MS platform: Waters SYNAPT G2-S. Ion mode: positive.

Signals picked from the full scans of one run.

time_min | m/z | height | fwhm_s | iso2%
8.50 | 233.114 | 9.7e2 | 6 | -
8.50 | 154.050 | 8.8e2 | 11 | -
8.50 | 296.160 | 6.8e2 | 18 | -
8.50 | 813.375 | 6.5e2 | 7 | -
8.50 | 291.129 | 5.8e2 | 4 | -
8.50 | 198.112 | 4.8e2 | 5 | -
8.50 | 126.091 | 4.6e2 | 6 | -
8.52 | 376.123 | 1.8e3 | 10 | -
8.52 | 472.188 | 1.4e3 | 7 | -
8.52 | 137.060 | 1.3e3 | 14 | -
8.52 | 245.149 | 1.0e3 | 23 | -
8.52 | 330.081 | 1.0e3 | 9 | -
8.52 | 162.076 | 9.9e2 | 21 | -
8.52 | 454.238 | 6.5e2 | 10 | -
8.52 | 136.039 | 5.6e2 | 6 | -
8.52 | 123.044 | 4.9e2 | 14 | -
8.54 | 144.065 | 1.9e3 | 7 | -
8.54 | 655.275 | 1.9e3 | 5 | -
8.54 | 623.122 | 1.6e3 | 10 | -
8.54 | 320.170 | 1.4e3 | 6 | -
8.54 | 313.114 | 1.2e3 | 4 | -
8.54 | 397.053 | 8.4e2 | 10 | -
8.54 | 232.140 | 7.6e2 | 18 | -
8.54 | 447.092 | 5.4e2 | 6 | -
8.54 | 295.104 | 4.6e2 | 5 | -
8.55 | 330.118 | 2.1e3 | 15 | -
8.55 | 370.135 | 1.3e3 | 10 | -
8.55 | 656.274 | 8.1e2 | 5 | -
8.55 | 282.115 | 4.7e2 | 12 | -
8.57 | 232.118 | 1.8e3 | 8 | -
8.57 | 474.173 | 1.0e3 | 10 | -
8.57 | 346.112 | 5.5e2 | 6 | -
8.59 | 329.047 | 2.1e3 | 7 | -
8.59 | 136.062 | 1.5e3 | 13 | -
8.59 | 457.111 | 1.5e3 | 6 | -
8.59 | 205.052 | 1.0e3 | 10 | -
8.59 | 222.079 | 8.9e2 | 6 | -
8.59 | 184.108 | 8.5e2 | 10 | -
8.59 | 219.097 | 7.9e2 | 15 | -
8.59 | 227.139 | 7.3e2 | 12 | -
